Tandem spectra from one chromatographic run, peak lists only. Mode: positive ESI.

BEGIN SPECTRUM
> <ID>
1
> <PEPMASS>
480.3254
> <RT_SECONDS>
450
idx	Peak m/z	intensity %
1	480.327	18
2	477.302	3
3	463.312	3
4	462.310	9
5	456.151	3
6	406.289	11
7	342.290	3
8	341.289	22
9	339.273	6
10	327.330	6
11	326.328	17
12	310.322	5
13	310.300	6
14	309.321	39
15	308.319	100
16	285.265	3
17	239.184	3
18	184.062	4
19	155.003	11
20	113.113	3
21	107.136	3
22	98.980	4
END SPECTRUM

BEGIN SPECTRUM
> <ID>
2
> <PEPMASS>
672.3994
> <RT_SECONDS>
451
idx	Peak m/z	intensity %
1	672.396	24
2	614.332	27
3	613.323	49
4	611.028	8
5	491.348	10
6	490.341	29
7	489.337	73
8	485.363	10
9	478.317	7
10	467.361	8
11	376.306	7
12	357.094	9
13	346.235	7
14	339.247	7
15	294.302	8
16	264.268	8
17	255.221	9
18	184.066	100
19	165.908	7
20	146.976	17
21	120.048	8
22	93.066	7
END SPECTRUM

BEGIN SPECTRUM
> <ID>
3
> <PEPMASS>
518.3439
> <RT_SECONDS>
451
idx	Peak m/z	intensity %
1	518.348	28
2	504.326	21
3	444.320	17
4	388.108	12
5	366.355	19
6	365.349	29
7	364.345	48
8	348.340	14
9	347.339	60
10	346.337	100
11	345.237	14
12	337.919	13
13	335.137	15
14	333.167	12
15	243.868	14
16	234.213	17
17	196.068	14
18	184.066	56
19	157.038	12
20	155.003	21
21	150.943	12
22	95.081	12
END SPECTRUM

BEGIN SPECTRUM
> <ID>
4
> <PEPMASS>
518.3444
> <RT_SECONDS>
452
idx	Peak m/z	intensity %
1	518.344	32
2	504.331	16
3	500.334	14
4	444.371	7
5	444.316	9
6	365.347	14
7	364.347	26
8	347.334	31
9	346.336	100
10	345.193	9
11	319.292	7
12	248.229	11
13	248.024	8
14	184.066	28
15	156.008	7
16	149.135	8
17	140.139	8
18	131.105	8
19	112.990	8
20	104.103	8
21	98.979	12
22	94.060	9
END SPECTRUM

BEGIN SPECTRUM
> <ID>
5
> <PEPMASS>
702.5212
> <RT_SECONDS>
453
idx	Peak m/z	intensity %
1	563.524	9
2	561.504	7
3	519.346	13
4	445.205	5
5	364.250	15
6	361.253	8
7	340.281	21
8	339.277	75
9	314.264	12
10	313.263	31
11	308.287	8
12	280.257	10
13	279.259	12
14	266.279	6
15	242.985	6
16	229.142	5
17	184.067	100
18	150.943	5
19	146.977	10
20	138.053	5
21	135.110	7
22	107.044	6
END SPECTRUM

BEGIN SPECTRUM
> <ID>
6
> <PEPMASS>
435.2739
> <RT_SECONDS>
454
idx	Peak m/z	intensity %
1	387.158	5
2	339.211	4
3	322.950	4
4	321.195	7
5	273.008	4
6	216.960	4
7	185.003	6
8	184.066	11
9	181.020	4
10	170.026	6
11	169.021	100
12	168.030	4
13	166.092	4
14	163.009	4
15	141.985	4
16	140.066	7
17	119.077	5
18	112.996	70
19	109.096	6
20	97.102	5
21	95.082	5
22	94.985	10
END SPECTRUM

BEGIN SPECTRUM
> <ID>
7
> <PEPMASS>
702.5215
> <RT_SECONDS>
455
idx	Peak m/z	intensity %
1	478.311	7
2	477.329	8
3	390.259	12
4	365.254	7
5	364.247	12
6	341.293	7
7	340.280	22
8	339.279	100
9	337.262	7
10	314.262	8
11	313.262	39
12	282.270	9
13	279.258	16
14	266.274	21
15	220.051	6
16	186.070	8
17	184.067	86
18	163.142	8
19	138.095	6
20	124.996	12
21	109.099	10
22	95.083	9
END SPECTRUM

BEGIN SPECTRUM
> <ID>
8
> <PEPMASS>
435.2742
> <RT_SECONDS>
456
idx	Peak m/z	intensity %
1	433.283	2
2	394.179	2
3	339.209	3
4	326.795	2
5	322.205	2
6	266.275	2
7	225.039	2
8	186.000	2
9	184.069	6
10	173.027	2
11	171.022	3
12	170.025	13
13	169.021	100
14	168.952	2
15	163.008	5
16	140.065	2
17	139.008	3
18	138.062	2
19	136.927	3
20	124.996	4
21	113.999	3
22	112.996	64
END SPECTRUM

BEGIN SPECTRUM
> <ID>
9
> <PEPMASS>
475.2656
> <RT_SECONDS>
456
idx	Peak m/z	intensity %
1	475.263	100
2	460.257	5
3	457.265	6
4	443.230	5
5	401.251	5
6	381.286	11
7	357.222	4
8	342.296	8
9	341.293	42
10	264.270	5
11	228.175	5
12	209.012	13
13	201.184	4
14	184.067	11
15	168.948	4
16	155.000	4
17	152.984	4
18	148.022	5
19	140.066	5
20	136.063	5
21	134.977	27
22	121.098	4
END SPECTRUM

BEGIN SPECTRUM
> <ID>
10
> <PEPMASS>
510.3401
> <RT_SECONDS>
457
idx	Peak m/z	intensity %
1	510.340	3
2	507.309	2
3	449.286	3
4	371.333	5
5	370.330	20
6	369.325	100
7	342.297	2
8	341.295	8
9	339.335	7
10	338.330	17
11	295.288	3
12	216.060	2
13	198.045	3
14	184.070	3
15	173.015	4
16	169.021	4
17	155.004	7
18	142.021	2
19	113.022	2
20	112.995	4
21	109.106	3
22	98.980	2
END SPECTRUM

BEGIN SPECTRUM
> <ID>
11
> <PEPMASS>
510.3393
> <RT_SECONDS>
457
idx	Peak m/z	intensity %
1	449.282	2
2	371.332	4
3	370.327	20
4	369.324	100
5	341.295	4
6	339.332	4
7	338.331	16
8	295.294	2
9	216.056	6
10	184.066	1
11	173.015	4
12	169.020	2
13	155.006	6
14	142.021	2
15	137.130	2
16	124.008	1
17	123.116	1
18	112.999	1
19	111.114	2
20	109.099	2
21	98.980	1
22	95.082	2
END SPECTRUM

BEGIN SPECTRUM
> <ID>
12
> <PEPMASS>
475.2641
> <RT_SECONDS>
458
idx	Peak m/z	intensity %
1	475.264	100
2	457.248	6
3	444.241	5
4	392.322	3
5	385.204	3
6	382.285	5
7	381.286	11
8	378.098	3
9	342.301	16
10	341.292	46
11	267.259	3
12	247.098	3
13	245.168	3
14	239.004	3
15	209.013	13
16	176.983	3
17	169.021	4
18	166.023	3
19	162.994	3
20	134.977	27
21	121.094	3
22	118.914	3
END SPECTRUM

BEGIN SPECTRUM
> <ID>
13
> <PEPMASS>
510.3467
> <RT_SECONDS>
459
idx	Peak m/z	intensity %
1	371.334	6
2	370.384	1
3	370.333	31
4	369.329	100
5	341.297	5
6	340.344	2
7	339.338	5
8	338.335	25
9	313.301	1
10	295.293	2
11	216.058	5
12	198.048	3
13	184.071	2
14	169.023	2
15	155.008	5
16	142.021	2
17	127.144	1
18	112.996	2
19	109.099	4
20	98.984	2
21	95.083	2
END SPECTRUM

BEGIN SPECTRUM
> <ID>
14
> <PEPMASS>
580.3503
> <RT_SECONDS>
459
idx	Peak m/z	intensity %
1	475.306	6
2	409.340	5
3	408.338	18
4	397.349	4
5	396.349	30
6	395.345	100
7	377.331	2
8	322.312	3
9	321.307	17
10	303.299	5
11	260.048	5
12	242.034	3
13	186.011	3
14	173.016	13
15	155.007	23
16	149.130	4
17	135.115	3
18	123.112	3
19	109.098	4
20	106.046	4
21	98.982	10
22	95.083	5
END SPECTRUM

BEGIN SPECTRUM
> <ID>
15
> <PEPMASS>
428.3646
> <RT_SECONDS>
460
idx	Peak m/z	intensity %
1	428.366	100
2	369.296	32
3	312.302	10
4	311.042	10
5	284.054	10
6	283.977	11
7	275.130	12
8	267.260	24
9	198.995	12
10	191.010	10
11	189.002	17
12	184.069	18
13	181.052	12
14	169.020	10
15	165.125	13
16	163.011	16
17	151.074	19
18	144.990	10
19	144.094	24
20	142.084	11
21	123.114	14
22	119.046	11
END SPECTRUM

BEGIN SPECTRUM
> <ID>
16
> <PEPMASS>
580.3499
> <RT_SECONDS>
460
idx	Peak m/z	intensity %
1	475.310	5
2	409.342	3
3	408.338	16
4	397.352	6
5	396.347	32
6	395.344	100
7	363.337	2
8	362.333	3
9	322.312	4
10	321.309	11
11	303.297	3
12	260.047	3
13	242.036	2
14	173.017	16
15	155.007	22
16	137.130	3
17	135.114	2
18	123.113	3
19	121.098	2
20	109.099	2
21	106.047	5
22	98.981	7
END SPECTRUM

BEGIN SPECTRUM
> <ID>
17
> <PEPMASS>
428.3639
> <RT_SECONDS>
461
idx	Peak m/z	intensity %
1	428.366	100
2	369.292	35
3	329.171	15
4	325.176	16
5	312.309	10
6	312.161	10
7	251.124	14
8	250.245	12
9	240.235	16
10	226.035	11
11	201.022	13
12	199.001	12
13	193.045	10
14	186.999	13
15	185.007	16
16	173.047	10
17	172.005	13
18	151.146	10
19	144.097	29
20	133.935	11
21	133.063	12
22	130.089	11
END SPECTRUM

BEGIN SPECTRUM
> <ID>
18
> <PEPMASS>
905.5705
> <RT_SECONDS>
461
idx	Peak m/z	intensity %
1	902.543	3
2	629.525	3
3	627.507	3
4	574.373	4
5	446.040	3
6	437.280	5
7	436.284	15
8	435.279	45
9	395.342	4
10	343.304	6
11	342.300	22
12	341.298	100
13	337.264	9
14	305.979	4
15	267.262	4
16	259.185	3
17	187.033	11
18	184.070	28
19	171.028	4
20	170.027	4
21	169.022	99
22	112.996	5
END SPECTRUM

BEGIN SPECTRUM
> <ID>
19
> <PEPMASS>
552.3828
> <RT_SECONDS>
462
idx	Peak m/z	intensity %
1	552.384	17
2	535.375	2
3	534.375	4
4	509.256	2
5	504.324	2
6	370.330	3
7	369.323	12
8	341.296	2
9	311.167	2
10	285.943	4
11	258.101	3
12	242.950	2
13	239.938	2
14	229.916	2
15	185.070	7
16	184.067	100
17	166.055	2
18	156.159	2
19	156.133	4
20	124.996	4
21	104.103	15
22	98.979	5
END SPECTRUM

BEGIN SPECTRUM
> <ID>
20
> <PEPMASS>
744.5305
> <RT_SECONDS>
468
idx	Peak m/z	intensity %
1	605.522	11
2	604.516	28
3	603.645	5
4	603.514	77
5	557.997	5
6	481.380	5
7	475.265	8
8	451.204	5
9	389.260	6
10	339.273	5
11	316.958	7
12	309.277	7
13	308.285	7
14	291.268	5
15	265.246	10
16	185.068	5
17	184.067	100
18	167.033	5
19	165.089	8
20	155.001	8
21	121.093	7
22	51.002	5
END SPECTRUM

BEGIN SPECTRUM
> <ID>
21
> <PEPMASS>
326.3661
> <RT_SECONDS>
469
idx	Peak m/z	intensity %
1	326.365	100
2	310.326	1
3	286.268	1
4	285.268	1
5	269.154	2
6	243.874	1
7	235.882	1
8	228.970	2
9	223.861	1
10	220.865	1
11	202.889	2
12	190.952	1
13	187.217	5
14	186.214	23
15	184.222	2
16	184.200	3
17	183.109	1
18	142.084	1
19	136.924	2
20	118.916	1
21	109.099	1
22	83.945	2
END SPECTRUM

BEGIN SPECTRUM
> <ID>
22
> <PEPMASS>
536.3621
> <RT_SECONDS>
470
idx	Peak m/z	intensity %
1	536.357	2
2	397.347	7
3	396.402	2
4	396.348	32
5	395.344	100
6	377.334	3
7	366.353	2
8	365.353	5
9	364.349	21
10	321.309	4
11	216.059	5
12	198.048	3
13	173.018	4
14	155.007	7
15	149.131	4
16	135.116	3
17	123.113	2
18	121.098	2
19	111.115	2
20	109.099	2
21	98.981	4
22	95.082	4
END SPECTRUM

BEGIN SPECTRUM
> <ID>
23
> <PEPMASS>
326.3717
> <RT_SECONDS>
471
idx	Peak m/z	intensity %
1	326.372	100
2	321.068	1
3	310.307	2
4	282.001	1
5	247.155	1
6	240.143	1
7	210.875	2
8	188.227	1
9	187.221	3
10	186.218	27
11	184.202	4
12	174.018	2
13	168.997	1
14	158.108	1
15	154.989	1
16	136.925	2
17	132.005	1
18	131.064	1
19	116.971	1
20	116.108	1
21	109.095	2
22	98.959	1
END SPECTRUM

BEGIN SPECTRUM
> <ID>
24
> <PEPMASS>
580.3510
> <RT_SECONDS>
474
idx	Peak m/z	intensity %
1	578.410	19
2	561.411	6
3	560.397	5
4	477.189	3
5	397.361	4
6	396.347	10
7	395.343	32
8	321.313	5
9	303.182	3
10	285.168	5
11	267.157	4
12	221.229	4
13	186.072	3
14	185.072	10
15	184.070	100
16	173.019	3
17	163.016	3
18	155.009	7
19	124.997	5
20	123.113	4
21	104.105	16
22	98.982	4
END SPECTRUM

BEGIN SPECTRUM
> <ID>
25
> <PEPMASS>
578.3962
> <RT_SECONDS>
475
idx	Peak m/z	intensity %
1	578.395	20
2	561.386	2
3	560.384	5
4	506.343	1
5	504.323	2
6	396.336	3
7	395.335	15
8	341.298	2
9	303.174	2
10	285.164	3
11	267.155	3
12	258.101	2
13	186.074	2
14	185.069	8
15	184.066	100
16	173.013	2
17	166.057	1
18	155.002	3
19	124.995	4
20	105.107	2
21	104.102	21
22	98.978	2
END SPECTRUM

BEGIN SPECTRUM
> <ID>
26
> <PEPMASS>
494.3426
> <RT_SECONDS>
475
idx	Peak m/z	intensity %
1	494.341	14
2	477.336	2
3	476.334	11
4	465.214	2
5	421.306	2
6	420.306	6
7	341.347	6
8	340.344	28
9	324.342	4
10	323.338	23
11	322.386	2
12	322.334	100
13	296.319	2
14	267.156	2
15	198.073	2
16	184.065	6
17	173.012	2
18	156.006	2
19	155.005	7
20	142.022	2
21	104.101	2
22	98.978	3
END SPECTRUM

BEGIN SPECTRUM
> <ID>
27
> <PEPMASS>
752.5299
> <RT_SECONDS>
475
idx	Peak m/z	intensity %
1	613.551	9
2	611.516	9
3	484.261	7
4	466.312	10
5	393.278	12
6	392.275	27
7	389.286	14
8	362.265	19
9	361.261	100
10	307.285	16
11	294.305	7
12	289.275	7
13	269.217	7
14	203.168	10
15	185.067	9
16	184.066	42
17	164.000	7
18	155.000	8
19	135.110	8
20	121.094	10
21	119.078	10
22	97.060	8
END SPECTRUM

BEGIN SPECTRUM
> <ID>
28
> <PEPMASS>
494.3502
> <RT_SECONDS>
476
idx	Peak m/z	intensity %
1	494.349	15
2	477.341	2
3	476.338	6
4	421.318	2
5	420.312	7
6	342.355	1
7	341.353	7
8	340.349	25
9	324.346	3
10	323.343	24
11	322.340	100
12	198.048	2
13	184.068	2
14	155.006	8
15	142.022	2
16	98.981	2
END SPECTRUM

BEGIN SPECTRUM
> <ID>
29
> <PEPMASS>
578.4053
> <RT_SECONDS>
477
idx	Peak m/z	intensity %
1	578.405	17
2	561.403	2
3	560.395	5
4	501.325	2
5	408.335	3
6	397.353	2
7	396.347	4
8	395.342	9
9	339.210	3
10	321.307	2
11	285.159	2
12	275.124	2
13	258.104	4
14	185.072	8
15	184.069	100
16	181.018	2
17	173.018	2
18	124.997	7
19	107.081	2
20	104.104	19
21	98.980	2
22	95.084	2
END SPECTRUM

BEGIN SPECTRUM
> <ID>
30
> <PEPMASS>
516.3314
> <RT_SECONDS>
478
idx	Peak m/z	intensity %
1	478.318	15
2	474.294	19
3	473.291	100
4	456.284	9
5	343.776	8
6	341.300	8
7	339.208	15
8	329.166	8
9	308.955	9
10	303.044	7
11	300.985	10
12	229.141	8
13	194.996	10
14	187.033	7
15	185.067	7
16	184.068	12
17	176.987	43
18	163.031	8
19	158.983	7
20	120.966	7
21	117.084	7
22	109.101	9
END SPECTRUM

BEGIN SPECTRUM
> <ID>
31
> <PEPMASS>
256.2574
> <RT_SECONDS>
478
idx	Peak m/z	intensity %
1	256.257	100
2	240.142	10
3	234.157	9
4	212.107	10
5	190.016	11
6	187.983	11
7	167.079	13
8	166.981	10
9	166.915	10
10	163.143	9
11	158.903	10
12	158.060	12
13	157.972	13
14	152.151	10
15	151.140	11
16	148.074	9
17	139.076	10
18	116.102	9
19	109.960	9
20	108.088	9
21	103.056	10
22	88.074	11
END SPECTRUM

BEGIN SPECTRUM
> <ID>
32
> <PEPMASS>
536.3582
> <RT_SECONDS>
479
idx	Peak m/z	intensity %
1	478.322	20
2	477.259	10
3	454.534	10
4	419.323	11
5	419.275	10
6	396.345	44
7	395.344	100
8	364.347	12
9	321.300	14
10	307.113	11
11	295.189	15
12	283.276	11
13	282.272	13
14	281.156	9
15	242.102	10
16	206.964	9
17	185.071	14
18	184.070	49
19	163.011	9
20	124.992	18
21	104.103	53
22	49.911	11
END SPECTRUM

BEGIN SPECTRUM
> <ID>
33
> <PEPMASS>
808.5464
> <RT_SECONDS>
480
idx	Peak m/z	intensity %
1	808.546	18
2	751.491	2
3	750.481	6
4	749.594	2
5	749.477	14
6	627.504	3
7	626.493	8
8	625.489	21
9	604.509	3
10	603.508	7
11	505.333	1
12	504.317	2
13	467.234	1
14	272.000	1
15	265.240	2
16	185.067	5
17	184.065	100
18	146.976	21
19	135.110	1
20	124.995	3
21	109.098	2
22	98.984	1
END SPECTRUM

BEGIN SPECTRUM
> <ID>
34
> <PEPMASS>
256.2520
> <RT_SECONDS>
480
idx	Peak m/z	intensity %
1	256.251	100
2	251.102	8
3	223.883	7
4	215.143	10
5	211.881	8
6	205.982	8
7	192.870	7
8	189.993	15
9	176.985	8
10	161.125	9
11	158.146	7
12	157.098	9
13	156.884	7
14	155.078	8
15	149.125	8
16	139.066	9
17	130.119	9
18	124.079	9
19	116.101	8
20	109.095	10
21	102.087	9
22	93.060	8
END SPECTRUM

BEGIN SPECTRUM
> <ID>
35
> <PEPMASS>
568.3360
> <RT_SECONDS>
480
idx	Peak m/z	intensity %
1	504.329	5
2	489.241	7
3	463.299	7
4	396.328	19
5	389.280	5
6	384.339	32
7	383.335	100
8	341.363	5
9	341.230	5
10	340.211	5
11	322.337	12
12	270.147	6
13	216.071	5
14	202.115	5
15	184.066	6
16	173.013	14
17	167.998	5
18	166.065	6
19	155.005	27
20	109.097	5
21	102.085	5
22	98.979	8
END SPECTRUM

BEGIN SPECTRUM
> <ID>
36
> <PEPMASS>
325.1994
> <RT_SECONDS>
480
idx	Peak m/z	intensity %
1	323.104	13
2	321.245	13
3	309.120	13
4	302.018	13
5	240.149	11
6	235.121	14
7	226.855	13
8	203.174	12
9	196.032	11
10	187.211	12
11	186.212	100
12	185.992	14
13	185.050	12
14	174.886	11
15	172.907	12
16	159.981	12
17	149.054	12
18	145.919	12
19	123.106	13
20	121.096	13
21	109.059	14
22	69.103	10
END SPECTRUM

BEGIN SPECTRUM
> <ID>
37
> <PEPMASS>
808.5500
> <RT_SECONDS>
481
idx	Peak m/z	intensity %
1	808.548	13
2	806.521	1
3	751.497	3
4	750.487	5
5	749.557	1
6	749.478	10
7	628.512	1
8	627.512	2
9	626.489	4
10	625.489	12
11	604.511	4
12	603.508	6
13	526.304	1
14	524.353	1
15	504.316	2
16	265.241	1
17	185.071	4
18	184.066	100
19	166.055	1
20	149.127	2
21	146.975	17
22	124.994	3
END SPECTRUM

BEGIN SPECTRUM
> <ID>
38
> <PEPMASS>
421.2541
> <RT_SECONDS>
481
idx	Peak m/z	intensity %
1	341.218	11
2	339.207	21
3	337.164	12
4	334.155	13
5	313.191	12
6	295.190	16
7	294.182	10
8	237.082	10
9	223.138	10
10	210.074	10
11	184.065	14
12	165.150	11
13	163.005	12
14	155.004	100
15	154.943	10
16	136.926	13
17	119.017	10
18	110.102	14
19	109.097	11
20	108.040	10
21	98.980	55
22	95.081	18
END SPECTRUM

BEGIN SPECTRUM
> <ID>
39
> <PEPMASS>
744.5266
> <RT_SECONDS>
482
idx	Peak m/z	intensity %
1	606.561	6
2	606.516	6
3	605.521	15
4	604.515	26
5	603.510	65
6	532.236	4
7	501.701	4
8	375.113	4
9	339.274	5
10	306.267	9
11	277.169	7
12	265.237	4
13	263.229	4
14	185.068	9
15	184.065	100
16	175.138	6
17	151.144	7
18	135.116	6
19	133.094	4
20	124.993	4
21	121.097	7
22	95.084	7
END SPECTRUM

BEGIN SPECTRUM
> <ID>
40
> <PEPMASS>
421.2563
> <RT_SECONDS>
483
idx	Peak m/z	intensity %
1	375.274	6
2	340.980	7
3	340.208	7
4	339.208	24
5	321.199	13
6	313.192	11
7	295.175	11
8	229.867	7
9	203.020	7
10	188.997	7
11	185.003	9
12	184.065	24
13	163.010	17
14	162.938	6
15	157.011	10
16	155.004	100
17	152.990	9
18	124.993	10
19	123.110	12
20	100.963	6
21	98.980	20
22	95.085	7
END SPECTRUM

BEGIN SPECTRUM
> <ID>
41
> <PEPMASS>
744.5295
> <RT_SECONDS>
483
idx	Peak m/z	intensity %
1	607.549	4
2	605.525	16
3	604.513	24
4	603.516	60
5	601.492	4
6	541.261	5
7	478.318	5
8	429.017	4
9	339.277	5
10	339.210	4
11	308.284	8
12	280.262	6
13	268.255	6
14	265.242	8
15	263.225	6
16	185.070	8
17	184.067	100
18	149.127	6
19	137.125	5
20	121.101	4
21	109.098	5
22	95.080	6
END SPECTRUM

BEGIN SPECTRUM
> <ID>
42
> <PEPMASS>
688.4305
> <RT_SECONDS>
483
idx	Peak m/z	intensity %
1	688.431	12
2	686.413	4
3	627.584	4
4	524.349	4
5	505.356	4
6	504.331	4
7	503.355	6
8	479.323	3
9	398.102	5
10	377.236	4
11	331.118	4
12	305.249	4
13	304.249	3
14	294.066	3
15	258.104	4
16	217.103	4
17	185.069	11
18	184.067	100
19	183.051	4
20	173.007	3
21	155.006	4
22	104.100	3
END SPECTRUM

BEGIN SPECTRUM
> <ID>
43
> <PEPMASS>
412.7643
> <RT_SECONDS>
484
idx	Peak m/z	intensity %
1	347.218	14
2	339.206	100
3	339.059	11
4	337.191	26
5	325.236	12
6	322.200	14
7	321.199	37
8	319.182	12
9	271.971	11
10	184.072	39
11	183.083	11
12	173.125	12
13	169.992	12
14	169.083	12
15	166.056	17
16	163.008	27
17	162.940	33
18	153.021	11
19	149.046	14
20	142.979	12
21	135.111	17
22	109.093	15
END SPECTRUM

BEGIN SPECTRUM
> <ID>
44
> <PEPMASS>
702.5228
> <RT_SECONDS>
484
idx	Peak m/z	intensity %
1	563.525	3
2	561.512	4
3	506.341	3
4	390.253	4
5	365.253	4
6	364.248	10
7	340.284	12
8	339.280	39
9	314.277	4
10	313.264	14
11	311.249	5
12	279.264	7
13	266.279	4
14	265.249	4
15	185.070	11
16	184.068	100
17	163.141	3
18	155.003	3
19	146.974	3
20	124.995	4
21	121.096	3
22	104.107	4
END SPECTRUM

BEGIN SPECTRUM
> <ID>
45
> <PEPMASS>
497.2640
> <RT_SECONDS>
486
idx	Peak m/z	intensity %
1	497.263	100
2	495.537	6
3	478.331	7
4	441.202	27
5	419.130	8
6	402.423	7
7	341.353	9
8	340.339	7
9	323.336	10
10	322.336	44
11	314.914	7
12	313.267	12
13	305.105	8
14	257.046	6
15	256.925	7
16	185.068	15
17	184.066	44
18	183.068	8
19	175.114	6
20	156.956	7
21	127.151	8
22	109.102	7
END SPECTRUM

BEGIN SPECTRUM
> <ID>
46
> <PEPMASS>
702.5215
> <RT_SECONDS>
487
idx	Peak m/z	intensity %
1	563.521	4
2	517.373	5
3	504.336	4
4	479.319	3
5	478.316	3
6	438.280	4
7	390.261	3
8	364.250	9
9	340.281	10
10	339.279	50
11	314.270	6
12	313.264	17
13	279.261	7
14	266.278	6
15	265.244	3
16	239.236	4
17	219.206	3
18	186.074	4
19	185.101	3
20	185.074	3
21	184.068	100
22	124.998	6
END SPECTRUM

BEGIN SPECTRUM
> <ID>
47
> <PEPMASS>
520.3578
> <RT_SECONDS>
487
idx	Peak m/z	intensity %
1	520.357	28
2	502.348	13
3	478.312	3
4	447.331	4
5	446.325	12
6	383.336	8
7	368.361	3
8	367.364	7
9	366.360	40
10	364.157	2
11	350.356	3
12	349.352	34
13	348.430	2
14	348.350	100
15	236.231	3
16	198.085	3
17	184.066	8
18	155.006	11
19	142.022	2
20	137.129	2
21	109.096	4
22	98.980	4
END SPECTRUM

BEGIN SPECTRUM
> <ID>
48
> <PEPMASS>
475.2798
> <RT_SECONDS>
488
idx	Peak m/z	intensity %
1	475.287	2
2	420.231	2
3	419.218	9
4	367.306	2
5	366.408	2
6	365.163	3
7	364.164	23
8	363.209	3
9	363.159	71
10	325.110	1
11	313.327	2
12	308.102	11
13	307.098	89
14	271.042	1
15	253.044	3
16	252.041	14
17	251.038	100
18	215.018	1
19	212.039	1
20	175.006	4
21	148.118	2
22	147.110	4
END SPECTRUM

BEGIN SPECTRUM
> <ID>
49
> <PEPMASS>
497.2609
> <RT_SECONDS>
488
idx	Peak m/z	intensity %
1	497.264	100
2	449.403	11
3	441.202	38
4	387.008	11
5	386.131	12
6	340.342	16
7	324.343	11
8	323.338	17
9	322.336	37
10	313.299	11
11	313.258	11
12	281.149	12
13	268.115	11
14	246.071	11
15	224.100	12
16	205.936	11
17	184.067	50
18	165.122	12
19	159.024	11
20	129.062	11
21	125.000	11
22	104.101	18
END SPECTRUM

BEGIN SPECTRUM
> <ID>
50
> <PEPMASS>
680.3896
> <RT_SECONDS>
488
idx	Peak m/z	intensity %
1	680.399	3
2	678.446	6
3	664.380	3
4	564.404	3
5	497.388	4
6	497.322	3
7	496.389	15
8	495.578	2
9	495.387	32
10	493.373	3
11	353.258	3
12	351.228	3
13	341.291	4
14	267.260	5
15	242.129	6
16	185.070	5
17	184.067	100
18	155.100	5
19	155.004	4
20	140.061	3
21	109.097	6
22	104.105	2
END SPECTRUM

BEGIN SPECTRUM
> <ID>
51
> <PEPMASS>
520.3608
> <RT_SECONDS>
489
idx	Peak m/z	intensity %
1	520.361	20
2	503.351	2
3	502.350	6
4	447.329	4
5	446.323	14
6	383.340	3
7	368.368	3
8	367.366	16
9	366.362	38
10	350.362	4
11	349.355	33
12	348.352	100
13	307.101	3
14	264.257	2
15	198.049	2
16	184.066	6
17	173.016	2
18	155.005	14
19	149.134	2
20	142.021	4
21	104.102	2
22	98.979	4
END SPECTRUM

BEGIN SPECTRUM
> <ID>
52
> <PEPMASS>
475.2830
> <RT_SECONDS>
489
idx	Peak m/z	intensity %
1	420.224	2
2	419.222	5
3	365.165	4
4	364.164	14
5	363.161	88
6	325.111	2
7	309.108	2
8	308.102	23
9	307.100	83
10	301.839	1
11	269.049	2
12	253.047	2
13	252.042	14
14	251.039	100
15	245.131	1
16	243.063	1
17	198.962	1
18	184.066	2
19	175.007	4
20	147.114	4
21	109.106	1
22	107.085	1
END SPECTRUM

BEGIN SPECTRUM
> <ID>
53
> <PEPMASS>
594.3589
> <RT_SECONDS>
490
idx	Peak m/z	intensity %
1	504.331	8
2	489.317	10
3	463.004	7
4	443.328	7
5	422.354	16
6	410.358	29
7	409.354	100
8	335.322	18
9	321.199	12
10	274.083	8
11	233.220	9
12	226.081	7
13	218.092	7
14	186.068	7
15	185.072	10
16	184.067	47
17	173.014	14
18	168.000	8
19	155.005	29
20	151.146	7
21	111.114	8
22	106.043	9
END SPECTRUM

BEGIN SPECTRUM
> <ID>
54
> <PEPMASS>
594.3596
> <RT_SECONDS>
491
idx	Peak m/z	intensity %
1	489.312	14
2	446.096	13
3	410.357	39
4	409.356	100
5	379.214	13
6	353.801	13
7	335.319	21
8	285.037	13
9	187.070	14
10	184.067	62
11	173.015	22
12	156.031	13
13	155.006	33
14	135.073	18
15	124.997	19
16	111.038	13
17	106.044	21
18	104.101	14
19	98.980	20
20	97.098	13
21	97.063	14
22	96.090	14
END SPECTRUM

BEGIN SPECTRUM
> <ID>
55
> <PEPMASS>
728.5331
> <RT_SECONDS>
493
idx	Peak m/z	intensity %
1	726.437	8
2	591.513	15
3	587.506	12
4	586.496	9
5	392.279	11
6	391.265	8
7	378.328	8
8	340.282	29
9	339.277	84
10	338.267	10
11	337.258	33
12	307.289	12
13	305.273	8
14	287.276	7
15	214.111	8
16	203.142	8
17	185.072	15
18	184.066	100
19	163.141	12
20	149.124	12
21	135.109	10
22	109.917	8
END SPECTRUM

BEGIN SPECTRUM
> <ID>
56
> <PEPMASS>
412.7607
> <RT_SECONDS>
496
idx	Peak m/z	intensity %
1	394.180	21
2	357.214	28
3	347.208	20
4	340.204	24
5	339.205	100
6	337.192	62
7	329.193	21
8	322.198	43
9	321.196	76
10	319.186	57
11	313.192	19
12	224.110	21
13	192.973	21
14	187.003	20
15	184.065	44
16	181.014	33
17	164.008	20
18	163.008	90
19	159.867	21
20	149.125	19
21	137.063	22
22	137.005	21
END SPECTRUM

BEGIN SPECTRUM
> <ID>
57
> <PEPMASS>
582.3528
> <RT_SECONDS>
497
idx	Peak m/z	intensity %
1	573.828	6
2	446.246	8
3	399.752	7
4	398.353	42
5	397.444	6
6	397.352	100
7	341.326	10
8	337.270	7
9	323.327	7
10	321.852	7
11	313.206	8
12	301.111	7
13	226.094	7
14	217.146	7
15	213.038	8
16	206.969	6
17	184.063	9
18	178.066	6
19	173.015	17
20	120.892	6
21	112.116	7
22	98.978	8
END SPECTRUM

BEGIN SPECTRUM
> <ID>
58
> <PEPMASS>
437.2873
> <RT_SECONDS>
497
idx	Peak m/z	intensity %
1	419.244	12
2	343.193	10
3	266.270	10
4	264.257	10
5	232.845	6
6	206.033	8
7	201.016	7
8	195.041	7
9	193.999	10
10	184.064	17
11	181.045	9
12	170.020	7
13	169.019	97
14	163.012	7
15	161.103	7
16	157.010	7
17	153.032	6
18	129.087	8
19	112.994	100
20	99.114	6
21	99.019	7
22	94.981	8
END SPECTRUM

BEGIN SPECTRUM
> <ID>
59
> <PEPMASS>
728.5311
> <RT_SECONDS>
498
idx	Peak m/z	intensity %
1	591.537	8
2	591.506	9
3	504.331	7
4	392.279	16
5	391.274	10
6	390.261	9
7	369.282	6
8	369.030	7
9	364.219	7
10	340.276	22
11	339.274	50
12	337.262	21
13	312.314	7
14	292.290	6
15	265.239	7
16	247.230	7
17	185.070	12
18	184.067	100
19	171.127	7
20	161.123	6
21	124.993	8
22	107.080	7
END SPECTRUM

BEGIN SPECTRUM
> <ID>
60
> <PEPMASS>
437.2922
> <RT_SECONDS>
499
idx	Peak m/z	intensity %
1	389.227	6
2	357.282	6
3	284.307	6
4	271.089	6
5	266.278	10
6	254.078	7
7	246.084	6
8	191.015	6
9	184.070	14
10	170.025	19
11	169.022	91
12	155.007	8
13	151.012	6
14	140.063	7
15	138.134	6
16	124.998	8
17	123.114	6
18	112.997	100
19	111.118	7
20	102.939	6
21	99.080	7
22	94.985	13
END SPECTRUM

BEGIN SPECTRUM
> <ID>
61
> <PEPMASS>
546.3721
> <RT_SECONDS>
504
idx	Peak m/z	intensity %
1	546.374	23
2	529.370	8
3	528.367	18
4	473.345	7
5	472.340	12
6	393.373	15
7	392.371	45
8	376.373	12
9	375.367	26
10	374.363	100
11	364.235	7
12	319.182	9
13	276.259	10
14	264.264	10
15	240.091	9
16	198.045	9
17	184.064	14
18	155.004	22
19	137.126	8
20	121.115	7
21	121.095	9
22	109.095	12
END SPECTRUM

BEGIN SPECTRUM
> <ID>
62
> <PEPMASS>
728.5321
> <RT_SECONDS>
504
idx	Peak m/z	intensity %
1	591.513	20
2	588.521	10
3	587.515	10
4	546.397	9
5	543.387	9
6	504.315	10
7	392.277	10
8	391.261	14
9	340.279	21
10	339.276	100
11	338.264	11
12	337.260	32
13	308.285	10
14	307.288	9
15	305.272	10
16	247.225	10
17	184.066	57
18	163.142	8
19	162.135	8
20	135.111	25
21	119.083	11
22	95.081	10
END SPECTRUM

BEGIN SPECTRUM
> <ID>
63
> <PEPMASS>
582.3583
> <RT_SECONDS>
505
idx	Peak m/z	intensity %
1	478.325	3
2	477.319	10
3	411.356	7
4	410.351	16
5	399.360	10
6	398.357	30
7	397.354	100
8	341.328	4
9	324.323	2
10	323.319	2
11	260.045	3
12	242.031	2
13	184.073	2
14	179.100	2
15	173.014	12
16	155.005	25
17	137.131	3
18	123.113	3
19	111.111	2
20	109.096	5
21	106.046	3
22	98.980	8
END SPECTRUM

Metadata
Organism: Homo sapiens
Acquired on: maXis
Sample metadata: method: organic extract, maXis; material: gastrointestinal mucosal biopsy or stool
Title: Human dataset
Accession: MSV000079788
